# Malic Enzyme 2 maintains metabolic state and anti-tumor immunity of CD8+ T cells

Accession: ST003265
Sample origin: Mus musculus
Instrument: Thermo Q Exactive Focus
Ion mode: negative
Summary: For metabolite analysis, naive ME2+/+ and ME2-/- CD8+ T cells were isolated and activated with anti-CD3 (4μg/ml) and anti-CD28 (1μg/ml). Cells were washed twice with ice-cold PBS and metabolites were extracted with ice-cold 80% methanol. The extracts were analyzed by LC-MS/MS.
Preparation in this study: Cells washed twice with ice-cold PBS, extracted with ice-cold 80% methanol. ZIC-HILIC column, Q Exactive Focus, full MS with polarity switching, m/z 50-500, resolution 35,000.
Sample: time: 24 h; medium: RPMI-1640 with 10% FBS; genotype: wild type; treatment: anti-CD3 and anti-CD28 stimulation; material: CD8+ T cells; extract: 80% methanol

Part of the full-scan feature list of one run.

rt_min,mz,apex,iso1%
15.72,133.014,4.3e5,-
15.72,312.915,1.8e5,-
15.74,76.970,1.4e6,-
15.75,99.007,2.0e6,-
15.77,233.155,2.3e5,-
15.80,99.007,1.9e6,-
15.80,106.041,1.1e6,-
15.80,179.038,3.0e5,-
15.81,172.958,1.1e6,-
15.81,198.966,1.8e5,-
15.85,73.030,6.7e5,-
15.85,304.902,1.6e5,-
15.88,106.041,1.9e6,-
15.88,146.966,9.7e5,-
15.88,83.025,9.7e5,-
15.88,109.041,2.5e5,-
15.89,156.913,2.0e5,-
15.91,130.088,4.9e5,-
15.91,134.047,4.2e5,-
15.91,264.909,2.3e5,-
15.92,203.023,4.3e5,-
15.94,76.970,1.4e6,-
15.94,116.935,6.6e5,-
15.95,73.030,6.9e5,-
15.95,665.217,1.4e5,-
15.97,132.982,4.8e5,-
15.98,154.948,5.0e5,-
15.98,244.906,1.4e5,-
16.00,176.984,1.3e6,3
16.00,204.914,1.3e5,-
16.03,141.022,1.6e5,-
16.05,566.626,2.0e5,40
16.06,76.970,1.5e6,-
16.06,279.923,2.3e5,-
16.08,106.041,3.9e5,-
16.09,172.958,1.1e6,-
16.09,141.014,1.9e5,-
16.14,133.014,5.0e5,-
16.15,172.958,1.2e6,-
16.15,102.056,2.0e5,-
16.18,279.923,2.0e5,-
16.20,154.948,4.4e5,-
16.21,202.027,4.7e5,-
16.23,240.965,1.8e5,-
16.26,141.014,2.8e5,-
16.27,262.908,1.6e5,-
16.29,217.010,1.3e5,-
16.34,106.041,9.5e5,-
16.34,146.966,7.4e5,-
16.34,88.988,1.6e5,-
16.35,284.268,7.7e5,-
16.35,219.008,2.4e5,-
16.38,175.996,1.8e5,-
16.41,279.923,2.4e5,-
16.41,304.919,1.4e5,-
16.43,109.041,2.1e5,-
16.43,346.929,1.7e5,-
16.43,91.030,1.5e5,-
16.44,625.188,8.1e5,19
16.44,201.021,3.6e5,-
16.46,216.997,1.5e5,-
16.47,121.030,1.0e6,-
16.47,216.929,1.9e5,-
16.49,132.982,6.3e5,-
16.49,96.960,2.9e5,-
16.50,254.959,2.6e5,-
16.50,280.957,2.2e5,-
16.50,165.020,1.5e5,-
16.52,202.027,5.0e5,-
16.53,106.041,3.7e5,-
16.55,328.880,1.7e5,-
16.56,374.993,1.5e5,-
16.59,114.056,1.6e5,-
16.61,121.030,1.0e6,-
16.61,276.941,3.4e5,-
16.62,213.186,2.5e5,-
16.62,210.960,2.1e5,-
16.62,222.915,1.8e5,-
16.64,256.237,1.4e6,-
16.64,171.103,7.1e5,-
16.65,236.949,1.9e5,-
16.65,219.000,1.7e5,-
16.69,218.007,1.2e6,-
16.69,202.988,1.1e6,-
16.69,194.938,1.7e5,-
16.70,73.030,6.6e5,-
16.72,160.977,1.5e5,-
16.73,191.020,8.2e5,8
16.75,130.088,5.6e5,-
16.76,115.040,8.3e5,-
16.78,90.972,2.2e5,-
16.79,172.958,1.3e6,-
16.79,220.996,4.3e5,-
16.79,159.015,1.9e5,-
16.79,535.648,1.7e5,-
16.81,202.027,6.0e5,-
16.81,101.025,3.0e5,-
16.81,112.041,1.4e5,-
16.82,75.009,4.8e5,-
16.82,216.997,1.6e5,-
